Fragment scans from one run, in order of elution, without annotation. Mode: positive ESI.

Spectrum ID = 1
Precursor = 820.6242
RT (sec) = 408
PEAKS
184.073   7
651.538   100
792.561   16
820.624   22

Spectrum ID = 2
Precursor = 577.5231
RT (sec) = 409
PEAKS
252.273   7
264.269   88
282.278   11
490.498   5
502.499   8
520.509   100
538.518   6
577.520   68

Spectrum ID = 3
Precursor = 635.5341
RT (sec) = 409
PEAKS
252.268   6
264.268   52
282.282   7
502.496   9
520.507   76
538.516   4
577.520   100

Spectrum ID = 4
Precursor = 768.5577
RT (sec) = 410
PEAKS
184.073   30
341.305   6
627.536   96
761.592   100
768.561   99

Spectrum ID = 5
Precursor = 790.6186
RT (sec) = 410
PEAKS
184.073   14
185.076   7
186.077   6
387.291   33
390.277   11
635.541   9
776.561   43
790.615   100

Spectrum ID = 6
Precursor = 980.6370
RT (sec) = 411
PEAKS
184.073   34
786.603   100
812.611   97
860.621   37
980.636   27

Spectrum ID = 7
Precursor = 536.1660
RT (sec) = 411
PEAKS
147.064   26
149.046   31
221.082   18
223.068   5
265.017   4
281.051   99
299.060   77
324.996   4
326.966   12
341.013   6
344.973   12
359.029   15
359.053   9
415.034   50
415.058   5
503.107   56
519.140   45
536.163   100

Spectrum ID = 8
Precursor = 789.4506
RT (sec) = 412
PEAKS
184.073   100
185.076   32
186.078   21
651.537   13
774.603   62
787.113   6

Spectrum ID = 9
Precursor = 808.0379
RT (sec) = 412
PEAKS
184.073   29
185.077   11
186.078   7
788.609   16
789.613   100

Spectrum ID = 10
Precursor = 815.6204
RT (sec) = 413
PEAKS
184.073   28
185.076   7
186.077   4
812.610   5
813.617   100
815.627   45

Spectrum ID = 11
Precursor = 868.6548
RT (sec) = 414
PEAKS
184.073   15
649.519   9
773.515   8
810.605   100
813.618   6
815.631   8
832.587   43
868.659   18

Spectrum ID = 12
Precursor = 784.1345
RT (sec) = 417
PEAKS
184.073   39
577.521   11
718.577   100

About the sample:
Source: Rattus norvegicus
Preparation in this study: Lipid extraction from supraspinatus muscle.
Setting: right shoulder
Material: supraspinatus muscle
Time: 30 days after surgery
Health: rotator cuff tear
Title: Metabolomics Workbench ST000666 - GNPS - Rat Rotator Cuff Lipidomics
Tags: Metabolomics Workbench, ST000666, MS analysis
Accession: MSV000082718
